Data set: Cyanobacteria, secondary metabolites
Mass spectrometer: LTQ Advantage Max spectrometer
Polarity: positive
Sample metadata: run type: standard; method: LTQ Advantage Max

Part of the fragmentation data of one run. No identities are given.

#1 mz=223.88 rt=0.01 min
90.966/0.182;96.086/0.073;
96.971/0.529;99.095/0.059;
114.008/0.132;116.141/0.257;
124.915/0.588;128.075/0.075;
139.983/0.222;143.064/0.226;
143.823/0.155;155.989/0.144;
168.031/1.000;177.979/0.287;
180.153/0.172;182.989/0.130;
188.952/0.081;195.066/0.079

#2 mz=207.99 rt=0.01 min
108.068/0.109;134.076/0.299;
138.138/0.071;146.119/0.380;
146.961/0.071;148.179/0.917;
151.941/0.514;159.861/0.078;
160.932/0.457;166.123/0.311;
172.144/0.090;180.074/0.517;
180.816/0.171;184.193/0.123;
184.964/1.000;189.938/0.405;
196.020/0.419;199.182/0.297

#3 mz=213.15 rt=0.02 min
84.933/0.075;92.943/0.076;
95.091/0.180;97.112/0.115;
109.044/0.084;111.133/0.124;
121.142/0.090;127.074/0.109;
130.102/0.081;151.088/0.142;
153.098/0.095;167.117/0.180;
168.016/0.140;169.194/0.076;
176.970/0.462;179.087/0.116;
194.872/1.000;195.790/0.112

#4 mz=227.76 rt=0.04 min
88.078/0.166;95.073/0.149;
98.907/0.239;109.044/0.454;
121.106/0.233;134.987/0.380;
139.153/0.163;149.075/0.390;
167.198/0.222;175.222/0.265;
178.905/0.247;182.966/0.210;
183.958/0.302;187.092/0.219;
191.191/0.782;192.156/0.175;
209.246/1.000;210.148/0.588

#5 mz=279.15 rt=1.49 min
148.935/0.203;204.789/1.000;
222.786/0.024;232.985/0.031;
243.118/0.039;261.038/0.187;
262.181/0.022

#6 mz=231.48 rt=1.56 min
84.947/0.063;153.083/0.057;
162.912/0.138;170.975/0.076;
172.078/0.081;174.996/0.063;
178.075/0.047;181.107/0.063;
184.944/0.073;187.098/0.046;
188.058/0.055;194.967/0.104;
196.218/0.060;199.032/0.333;
213.050/1.000;214.029/0.180;
220.783/0.105;221.884/0.083

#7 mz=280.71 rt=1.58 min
144.184/0.257;158.168/0.945;
164.871/0.162;198.232/0.153;
212.081/0.182;213.112/0.250;
220.920/0.385;229.977/0.440;
231.118/0.541;232.184/1.000;
248.237/0.311;252.829/0.175;
256.153/0.270;256.907/0.399;
257.802/0.600;262.082/0.818;
263.202/0.958;268.009/0.172

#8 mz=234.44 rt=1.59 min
104.968/0.639;120.026/0.220;
135.829/0.294;149.100/0.202;
158.005/0.309;162.007/0.214;
173.012/0.230;176.229/0.349;
188.127/0.538;189.169/0.379;
190.086/0.457;199.174/0.153;
202.177/0.418;206.972/0.259;
216.141/1.000;217.966/0.518;
219.854/0.159;230.825/0.271

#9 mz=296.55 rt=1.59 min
158.916/0.107;161.085/0.141;
228.807/0.209;237.226/0.127;
239.082/0.107;246.196/0.119;
250.841/0.116;252.018/0.133;
253.087/0.109;264.118/0.162;
265.083/0.235;266.072/0.130;
267.965/0.116;272.729/1.000;
273.698/0.664;278.105/0.503;
279.257/0.600;288.274/0.168

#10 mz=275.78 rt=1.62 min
177.124/0.081;179.119/0.081;
188.044/0.122;196.151/0.093;
217.231/0.091;225.079/0.076;
230.108/0.172;231.178/0.102;
232.267/0.159;240.107/0.166;
243.086/0.251;248.111/0.216;
257.075/0.350;258.153/1.000;
263.814/0.080;267.203/0.083;
270.241/0.216;272.257/0.231

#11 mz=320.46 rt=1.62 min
183.894/0.280;206.797/0.292;
249.262/0.231;261.004/0.290;
262.285/0.330;270.789/0.344;
274.070/0.554;275.050/0.248;
285.326/0.563;288.174/0.757;
291.951/0.640;293.089/0.419;
296.322/0.269;296.959/0.539;
302.223/1.000;303.206/0.335;
307.308/0.252;312.773/0.267

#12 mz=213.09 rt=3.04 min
85.025/0.080;90.979/0.069;
95.057/0.209;100.068/0.055;
107.041/0.086;121.093/0.114;
132.927/0.066;134.968/0.155;
136.837/0.076;140.868/0.065;
148.976/0.156;152.105/0.101;
153.124/0.077;166.827/0.233;
177.033/0.388;183.072/0.079;
185.025/0.201;194.986/1.000

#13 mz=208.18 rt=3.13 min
105.000/0.164;115.122/0.040;
128.861/0.042;131.016/0.053;
134.106/0.114;137.922/0.178;
145.902/0.146;148.088/1.000;
149.842/0.071;151.018/0.049;
152.042/0.271;166.112/0.071;
172.088/0.092;178.934/0.097;
180.054/0.212;184.124/0.092;
184.989/0.430;190.183/0.421

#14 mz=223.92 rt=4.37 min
96.958/1.000;109.126/0.204;
111.134/0.260;113.941/0.240;
114.958/0.278;123.945/0.183;
124.918/0.700;133.875/0.400;
136.061/0.215;140.136/0.485;
154.202/0.246;160.154/0.245;
167.820/0.766;173.069/0.175;
177.813/0.346;183.078/0.535;
196.223/0.426;215.169/0.676

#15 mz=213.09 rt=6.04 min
70.901/0.049;82.932/0.046;
84.962/0.113;95.127/0.133;
111.043/0.079;121.048/0.223;
128.900/0.053;135.169/0.127;
139.049/0.112;142.183/0.044;
143.019/0.035;166.939/0.042;
171.115/0.197;171.983/0.066;
180.989/0.047;184.236/0.081;
195.095/1.000;198.881/0.086

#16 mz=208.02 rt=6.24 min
95.912/0.034;104.950/0.275;
120.095/0.031;128.015/0.216;
131.054/0.063;133.887/0.067;
147.110/0.073;150.002/0.031;
151.979/0.338;155.004/0.031;
161.893/0.038;162.908/0.065;
166.152/0.083;180.101/0.293;
184.893/0.652;190.096/1.000;
194.240/0.065;196.103/0.091

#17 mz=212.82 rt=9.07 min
80.994/0.113;94.953/0.100;
105.003/0.092;105.973/0.084;
112.149/0.089;118.917/0.159;
135.173/0.207;157.135/0.130;
166.130/0.162;169.164/0.216;
169.952/0.101;170.851/0.231;
174.958/0.088;177.114/1.000;
178.006/0.084;185.082/0.322;
195.118/0.696;201.866/0.128

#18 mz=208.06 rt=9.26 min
88.936/0.084;105.110/0.033;
109.927/0.094;119.020/0.030;
124.066/0.028;125.912/0.134;
134.064/0.117;146.124/0.068;
152.130/0.139;162.011/0.169;
164.183/0.096;167.064/0.026;
168.145/0.060;180.087/0.358;
181.199/0.048;184.973/0.429;
190.125/1.000;192.830/0.021

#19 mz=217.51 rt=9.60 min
85.018/0.512;86.938/0.438;
120.895/0.102;129.152/0.127;
130.005/0.120;133.004/0.096;
142.116/1.000;147.155/0.203;
155.112/0.246;157.052/0.615;
161.118/0.149;168.163/0.125;
173.175/0.159;175.154/0.099;
185.063/0.351;190.094/0.145;
199.138/0.491;203.202/0.126

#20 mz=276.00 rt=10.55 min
100.087/0.102;105.123/0.174;
117.033/0.066;122.131/0.240;
159.962/0.080;160.937/0.147;
163.129/0.062;202.250/0.111;
206.171/0.244;220.162/0.159;
223.752/0.172;249.217/0.127;
252.804/0.191;256.903/0.058;
258.282/1.000;263.877/0.280;
267.303/0.167;269.186/0.195

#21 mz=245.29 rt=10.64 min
143.080/0.151;145.075/0.101;
146.842/0.075;150.859/0.077;
160.082/0.095;174.954/0.228;
183.161/0.180;185.110/0.160;
188.236/0.074;199.135/0.088;
212.080/0.077;213.055/0.198;
214.117/0.075;216.266/0.408;
217.108/0.189;224.833/0.098;
226.901/1.000;236.208/0.104

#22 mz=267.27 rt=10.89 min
154.907/0.086;160.961/0.113;
198.236/0.103;210.979/0.634;
221.213/0.106;225.281/0.150;
229.025/0.134;230.881/0.180;
235.116/0.980;239.037/0.140;
245.122/0.082;246.857/0.082;
249.226/1.000;250.059/0.139;
250.721/0.097;252.035/0.197;
258.202/0.148;259.299/0.137

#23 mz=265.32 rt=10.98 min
137.173/0.055;163.063/0.061;
177.104/0.072;182.008/0.073;
186.791/0.085;191.187/0.104;
193.938/0.106;194.938/0.100;
209.067/0.280;219.154/0.063;
221.151/0.142;223.139/0.133;
229.128/0.132;232.818/0.151;
247.038/1.000;248.288/0.047;
255.832/0.149;262.302/0.077

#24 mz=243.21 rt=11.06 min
134.896/0.138;145.082/0.389;
149.086/0.074;159.071/0.136;
160.890/0.146;165.126/0.111;
168.987/0.245;174.223/0.062;
175.121/0.166;185.112/0.412;
195.053/0.349;197.144/0.181;
201.134/0.624;214.272/0.223;
215.068/0.580;225.286/1.000;
226.159/0.110;240.212/0.965

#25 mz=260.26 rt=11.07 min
176.198/0.128;176.994/0.359;
178.053/0.375;179.147/0.159;
180.048/0.331;182.003/0.175;
189.991/0.162;195.239/0.120;
204.199/0.423;212.858/0.313;
214.237/0.469;223.202/0.260;
224.103/0.335;238.934/0.287;
242.052/1.000;242.868/0.934;
244.729/0.394;254.779/0.315

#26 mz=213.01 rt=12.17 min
95.018/0.044;109.011/0.031;
119.001/0.044;129.144/0.052;
135.081/0.043;139.040/0.065;
153.081/0.037;167.012/0.116;
171.036/0.055;177.063/0.150;
182.877/0.021;184.889/0.038;
189.188/0.021;195.064/1.000;
198.092/0.070;204.187/0.035;
209.008/0.053

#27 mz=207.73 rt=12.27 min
88.025/0.192;123.011/0.188;
126.072/0.166;131.844/0.133;
133.167/0.222;147.149/0.538;
148.117/0.396;150.964/0.199;
152.022/0.174;161.045/0.317;
165.062/0.346;176.205/0.236;
179.976/0.537;188.074/0.190;
189.221/1.000;192.176/0.114;
195.850/0.318;203.977/0.266

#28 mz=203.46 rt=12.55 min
86.073/0.385;92.962/0.108;
98.006/0.206;104.890/0.336;
111.129/0.072;119.148/0.352;
133.059/0.442;136.976/0.086;
147.108/0.663;157.115/0.239;
158.128/0.070;161.095/0.548;
162.047/0.156;175.004/0.558;
185.026/0.383;188.088/0.212;
189.120/1.000;196.982/0.179

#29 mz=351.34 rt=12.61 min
193.051/0.217;233.032/0.127;
251.152/0.074;255.279/0.038;
282.113/0.028;291.043/0.031;
305.281/0.065;307.223/0.179;
308.335/0.032;315.093/0.133;
316.216/0.025;319.075/0.062;
323.306/0.048;333.135/1.000;
334.274/0.152;335.678/0.041;
342.045/0.025;349.359/0.029

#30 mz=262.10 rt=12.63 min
118.986/0.255;121.145/0.247;
144.172/0.195;147.132/0.177;
173.892/0.195;181.021/0.473;
190.980/0.194;194.086/1.000;
200.829/0.273;201.796/0.640;
206.047/0.509;211.140/0.213;
217.204/0.313;224.210/0.597;
230.104/0.798;239.278/0.273;
245.105/0.386;252.807/0.193

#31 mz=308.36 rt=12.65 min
120.052/0.122;140.102/0.025;
146.091/0.022;174.000/0.061;
216.087/0.297;217.204/0.038;
226.186/0.025;254.179/0.162;
255.169/0.021;262.189/0.044;
272.178/1.000;273.244/0.180;
280.233/0.022;290.071/0.082

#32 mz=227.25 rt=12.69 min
81.053/0.067;90.862/0.074;
93.057/0.066;97.010/0.876;
98.980/0.394;120.984/0.051;
125.116/0.056;135.073/0.269;
139.032/0.094;149.087/0.946;
158.908/0.487;167.148/0.105;
171.044/0.048;177.046/0.592;
191.139/0.137;195.018/1.000;
209.056/0.487;212.875/0.050

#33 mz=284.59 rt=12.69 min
172.070/0.137;177.141/0.333;
186.943/0.140;198.236/0.446;
201.028/0.157;222.817/0.646;
228.264/0.151;229.896/0.187;
239.051/0.260;242.055/0.227;
244.904/0.251;249.244/0.236;
252.168/0.808;257.278/0.595;
266.259/0.814;267.259/1.000;
268.751/0.433;275.260/0.628

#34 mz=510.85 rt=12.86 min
296.344/0.167;338.292/0.224;
375.165/0.398;443.313/0.254;
448.237/0.162;449.252/0.182;
450.177/0.392;451.182/0.151;
461.225/0.158;464.261/0.145;
465.244/0.236;472.323/0.146;
473.535/0.162;474.346/0.356;
475.248/0.576;478.141/0.503;
492.319/1.000;493.348/0.721

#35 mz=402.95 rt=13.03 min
267.152/0.575;279.878/0.022;
305.285/0.040;321.316/0.046;
327.303/1.000;330.232/0.022;
361.445/0.058;365.106/0.046;
366.199/0.040;367.205/0.026;
371.219/0.041;384.447/0.101;
385.311/0.078

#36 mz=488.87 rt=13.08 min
287.182/0.210;330.351/0.217;
333.295/0.210;339.131/0.240;
340.977/0.227;385.087/0.273;
390.217/0.272;408.788/0.481;
413.227/0.558;414.253/0.358;
421.227/0.228;425.486/0.238;
445.247/0.268;451.797/0.539;
457.173/0.511;470.221/0.751;
471.322/1.000;480.332/0.285

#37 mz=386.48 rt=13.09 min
195.176/0.027;248.031/0.062;
264.161/1.000;271.324/0.023;
272.206/0.193;273.104/0.031;
348.249/0.020;350.338/0.034;
368.124/0.041;369.206/0.031

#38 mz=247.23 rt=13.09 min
134.987/0.075;148.944/0.180;
155.084/0.216;158.961/0.102;
161.122/0.289;167.843/0.070;
170.867/0.131;184.899/0.174;
190.952/0.081;198.121/0.188;
201.239/0.130;203.105/0.521;
205.115/0.339;211.118/0.380;
213.215/0.216;229.220/1.000;
233.241/0.239;235.060/0.162

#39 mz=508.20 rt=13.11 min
372.240/0.155;376.303/0.376;
381.252/0.250;386.304/1.000;
394.267/0.191;404.320/0.156;
409.818/0.198;426.017/0.248;
447.185/0.180;472.242/0.244;
473.339/0.193;475.332/0.149;
477.932/0.204;480.275/0.169;
488.658/0.322;489.334/0.533;
490.258/1.000;491.249/0.171

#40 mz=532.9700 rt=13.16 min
267.212/0.071;289.181/1.000;
305.371/0.130;373.055/0.162;
377.242/0.080;402.722/0.083;
414.496/0.080;480.478/0.089;
486.982/0.452;489.526/0.075;
496.479/0.077;497.368/0.259;
498.310/0.087;500.763/0.211;
501.388/0.225;513.163/0.201;
514.253/0.291;515.147/0.431

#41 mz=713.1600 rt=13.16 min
261.924/0.074;377.314/0.026;
393.346/0.021;404.162/0.060;
409.226/0.027;423.092/0.441;
441.172/0.026;506.186/0.062;
648.681/0.284;649.372/1.000;
694.301/0.021;695.274/0.027

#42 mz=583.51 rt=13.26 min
222.050/0.061;313.153/0.436;
314.238/0.075;364.382/0.042;
370.229/0.537;371.252/0.087;
380.293/0.034;454.311/0.062;
461.105/0.064;463.362/0.044;
479.395/0.037;483.299/1.000;
484.389/0.241;493.278/0.619;
494.422/0.174;511.307/0.103;
512.431/0.039;565.212/0.066

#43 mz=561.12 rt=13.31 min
317.084/0.183;320.132/0.351;
335.358/0.335;377.371/0.247;
393.238/0.187;424.898/0.739;
446.322/0.207;487.944/0.250;
497.320/0.170;501.411/0.231;
516.339/0.165;517.234/0.310;
524.454/0.174;528.347/0.180;
529.617/0.323;542.112/0.926;
543.233/1.000;551.603/0.167

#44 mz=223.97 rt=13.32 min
96.979/0.279;99.065/0.118;
112.117/0.109;125.014/0.122;
143.046/0.093;145.189/0.094;
148.986/0.120;150.086/0.134;
154.143/0.188;167.874/0.457;
178.197/0.074;187.954/0.095;
188.852/0.085;200.781/1.000;
205.997/0.159;206.884/0.082;
209.005/0.175;211.196/0.124

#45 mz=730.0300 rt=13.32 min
291.219/0.132;375.123/0.184;
423.246/0.282;439.087/0.399;
559.514/0.125;569.439/0.157;
582.360/0.135;583.934/0.152;
623.229/0.115;665.408/1.000;
669.589/0.150;684.949/0.180;
694.374/0.268;695.379/0.128;
698.456/0.299;711.161/0.362;
711.831/0.308;712.526/0.144

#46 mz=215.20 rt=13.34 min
112.862/0.025;113.865/0.022;
116.857/0.039;141.902/0.034;
143.111/0.038;149.077/0.055;
154.974/0.042;158.136/0.177;
159.001/0.225;161.051/0.060;
173.175/0.127;177.071/0.027;
179.118/0.278;180.876/0.031;
183.230/0.038;186.994/0.082;
195.055/0.204;197.150/1.000

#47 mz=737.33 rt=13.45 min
671.429/0.163;672.392/1.000;
673.444/0.249

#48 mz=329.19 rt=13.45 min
158.924/0.045;177.047/0.084;
205.110/0.047;243.132/0.040;
250.866/0.042;252.816/0.157;
257.279/0.042;267.303/0.045;
282.017/0.039;283.250/0.053;
291.241/0.110;292.746/0.075;
299.313/0.078;300.701/0.194;
307.025/0.044;311.168/1.000;
312.089/0.039;320.242/0.079

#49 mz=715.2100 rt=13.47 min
261.913/0.030;263.061/0.025;
341.190/0.022;359.250/0.094;
360.226/0.080;377.227/0.414;
378.217/0.415;379.334/0.075;
423.098/0.197;424.124/0.220;
425.070/0.021;506.210/0.025;
507.277/0.051;649.428/0.273;
650.236/1.000;651.222/0.201

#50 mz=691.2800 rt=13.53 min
213.103/0.129;305.354/0.300;
317.282/0.055;319.300/0.045;
335.138/0.036;337.175/0.532;
353.043/1.000;379.195/0.029;
463.435/0.035;529.287/0.040;
586.829/0.024;619.292/0.028;
630.433/0.023;645.352/0.025;
647.987/0.033;658.321/0.046;
672.610/0.187;673.389/0.300

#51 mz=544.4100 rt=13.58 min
305.227/0.163;327.387/0.211;
344.249/0.455;345.259/0.246;
372.250/0.241;376.799/0.228;
379.276/0.247;399.345/0.481;
401.238/0.312;445.258/0.188;
506.247/0.260;509.456/0.233;
511.878/0.215;516.033/0.173;
521.474/0.167;526.246/1.000;
527.308/0.632;535.336/0.239

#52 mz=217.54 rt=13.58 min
70.937/0.227;104.962/0.358;
111.074/0.415;129.993/0.728;
133.012/0.337;147.059/0.749;
155.028/0.851;158.850/0.236;
161.097/0.654;162.035/0.370;
173.139/0.837;175.093/0.641;
189.098/0.886;189.892/0.361;
199.153/1.000;199.974/0.455;
203.192/0.223;215.774/0.222

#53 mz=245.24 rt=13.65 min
84.907/0.106;125.157/0.088;
131.045/0.075;136.044/0.245;
144.957/0.283;149.110/0.255;
150.989/0.448;160.031/0.095;
161.206/0.137;168.981/0.214;
172.213/0.133;185.064/0.366;
199.233/0.225;217.049/0.668;
223.053/0.157;227.113/1.000;
230.188/0.267;233.099/0.485

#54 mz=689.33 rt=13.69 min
303.357/0.031;327.173/0.036;
335.188/0.078;341.339/0.045;
353.175/0.640;359.287/0.178;
377.231/1.000;385.254/0.021;
519.501/0.031;545.211/0.029;
670.281/0.028;671.405/0.040

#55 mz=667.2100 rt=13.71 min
213.096/0.193;261.951/0.059;
289.929/0.064;313.151/0.344;
319.342/0.057;328.892/0.606;
335.229/0.107;337.103/0.252;
344.835/0.070;352.919/1.000;
423.055/0.172;424.179/0.294;
439.453/0.070;543.126/0.067;
631.346/0.135;634.333/0.155;
648.198/0.236;649.203/0.519

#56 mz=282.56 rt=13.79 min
104.962/0.138;123.036/0.113;
188.156/0.107;199.058/0.142;
201.043/0.117;209.259/0.139;
213.149/0.065;222.004/0.102;
223.108/0.165;236.186/0.175;
239.102/0.157;254.204/0.451;
264.151/1.000;265.191/0.523;
266.216/0.201;270.711/0.094;
272.765/0.146;274.938/0.181

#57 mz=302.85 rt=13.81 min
143.066/0.211;150.870/0.123;
154.963/0.169;218.218/0.141;
224.073/0.153;241.285/0.126;
242.132/0.131;243.161/0.138;
248.161/0.448;248.880/0.217;
254.774/0.200;257.049/0.486;
267.250/1.000;268.251/0.293;
270.270/0.126;284.212/0.334;
285.206/0.867;291.000/0.297

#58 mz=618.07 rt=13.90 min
344.213/0.261;357.344/0.164;
434.053/0.178;468.093/0.186;
496.760/0.159;520.217/0.214;
546.505/0.230;568.226/0.193;
572.474/0.223;574.095/0.273;
580.511/0.198;581.500/0.289;
585.287/0.425;586.456/0.417;
595.116/0.240;599.187/1.000;
600.121/0.647;601.005/0.321

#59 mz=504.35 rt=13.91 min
229.002/0.227;278.953/0.788;
316.367/0.230;327.213/0.466;
335.413/0.188;390.452/0.261;
392.426/0.231;398.368/0.286;
410.269/1.000;422.371/0.219;
425.199/0.305;460.092/0.373;
468.476/0.579;471.371/0.302;
472.571/0.210;476.226/0.453;
486.216/0.629;487.365/0.415

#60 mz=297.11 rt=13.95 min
85.921/0.457;87.058/0.073;
114.032/0.441;134.140/0.080;
141.861/1.000;142.989/0.071;
162.082/0.096;188.012/0.468;
189.861/0.947;191.130/0.110;
204.961/0.503;206.053/0.046;
226.737/0.186;265.141/0.071;
274.184/0.103;274.823/0.821;
275.971/0.145;279.071/0.120

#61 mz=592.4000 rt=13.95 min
226.237/0.131;226.952/0.623;
303.053/0.108;388.065/1.000;
479.114/0.035;542.176/0.020;
559.681/0.028;573.367/0.023;
574.558/0.046

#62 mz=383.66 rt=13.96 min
151.063/0.190;207.014/0.038;
210.984/1.000;243.101/0.055;
251.002/0.097;321.726/0.043;
324.237/0.079;329.156/0.054;
336.808/0.041;347.085/0.432;
348.206/0.162;351.343/0.059;
352.213/0.097;355.120/0.040;
365.259/0.379;366.282/0.047;
366.988/0.118;367.927/0.102

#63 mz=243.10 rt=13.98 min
106.973/0.071;122.932/0.055;
134.906/0.125;141.083/0.117;
145.011/0.145;147.168/0.180;
155.186/0.311;161.033/0.050;
169.062/0.245;183.157/0.114;
197.037/0.522;199.033/0.274;
206.200/0.068;215.003/1.000;
225.003/0.551;226.266/0.075;
228.217/0.136;231.749/0.172

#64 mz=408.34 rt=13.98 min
208.221/0.020;236.135/0.064;
268.013/0.120;278.223/0.039;
322.289/0.173;340.251/0.211;
358.218/0.227;372.185/0.098;
390.110/1.000

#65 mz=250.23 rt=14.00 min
85.968/0.224;106.123/0.315;
107.081/0.478;123.007/0.302;
135.017/0.286;173.949/0.331;
189.800/0.247;194.198/0.160;
208.029/0.304;211.240/0.367;
214.128/0.585;218.048/0.208;
221.217/0.450;224.161/0.178;
226.980/0.176;231.088/0.221;
232.145/0.879;241.264/1.000

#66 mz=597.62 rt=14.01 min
221.959/0.049;313.172/0.390;
314.326/0.069;353.392/0.033;
364.246/0.040;370.235/0.488;
371.251/0.095;380.170/0.038;
461.231/0.060;468.342/0.043;
479.326/0.030;483.288/1.000;
484.339/0.188;493.309/0.571;
494.426/0.168;511.317/0.114;
579.236/0.127;580.499/0.034

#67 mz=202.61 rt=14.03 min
90.879/0.179;118.904/0.500;
128.889/0.240;130.991/0.427;
143.017/0.076;147.065/1.000;
160.103/0.168;160.974/0.614;
164.893/0.080;172.817/0.124;
174.097/0.343;184.042/0.487;
194.130/0.104

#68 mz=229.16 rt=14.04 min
105.022/0.049;108.064/0.028;
135.181/0.040;150.987/0.234;
155.025/0.036;159.179/0.024;
176.133/0.060;180.206/0.093;
187.223/0.034;194.081/0.133;
196.093/0.079;197.161/1.000;
200.122/0.029;201.067/0.030;
211.051/0.215;211.950/0.243

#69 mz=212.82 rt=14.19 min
81.052/0.037;85.106/0.037;
120.977/0.027;149.128/0.184;
152.120/0.168;153.088/0.032;
157.026/0.024;158.929/0.039;
167.190/0.041;169.099/0.028;
170.092/0.022;171.148/0.124;
177.086/0.294;183.882/0.041;
185.104/0.026;193.891/0.022;
195.016/1.000;203.882/0.026

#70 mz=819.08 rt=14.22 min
464.467/0.265;481.217/0.281;
590.368/0.596;677.434/0.267;
683.340/0.244;715.297/0.256;
727.639/0.228;730.824/0.235;
733.521/0.309;737.387/0.271;
743.428/0.287;759.445/0.411;
782.380/0.449;783.339/0.542;
785.973/0.295;800.229/0.616;
801.173/1.000;802.164/0.366

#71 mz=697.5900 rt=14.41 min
327.271/0.352;328.210/0.054;
393.148/1.000;394.253/0.180;
679.464/0.021

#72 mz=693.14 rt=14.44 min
213.087/0.191;305.183/0.475;
307.310/0.368;319.249/0.099;
321.144/0.107;337.238/0.285;
339.268/0.431;353.025/1.000;
354.417/0.380;355.120/0.685;
463.294/0.098;466.521/0.190;
579.445/0.093;655.173/0.113;
656.136/0.092;660.423/0.172;
674.060/0.176;675.293/0.721

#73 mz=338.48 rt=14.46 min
123.050/0.074;135.119/0.143;
140.002/0.158;166.052/0.267;
167.082/0.188;169.020/0.092;
198.032/0.072;199.089/0.142;
200.116/0.098;231.077/0.043;
232.123/0.061;253.295/0.086;
269.861/0.052;277.253/1.000;
314.148/0.076;320.276/0.126;
322.832/0.231;329.187/0.148

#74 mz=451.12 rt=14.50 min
281.281/0.289;299.178/0.136;
331.158/0.193;353.291/0.138;
367.147/0.150;369.241/0.159;
371.146/0.180;381.242/0.188;
389.203/0.240;405.133/0.369;
406.291/1.000;413.252/0.375;
415.285/0.478;418.854/0.136;
419.459/0.323;432.291/0.179;
433.418/0.907;442.706/0.237
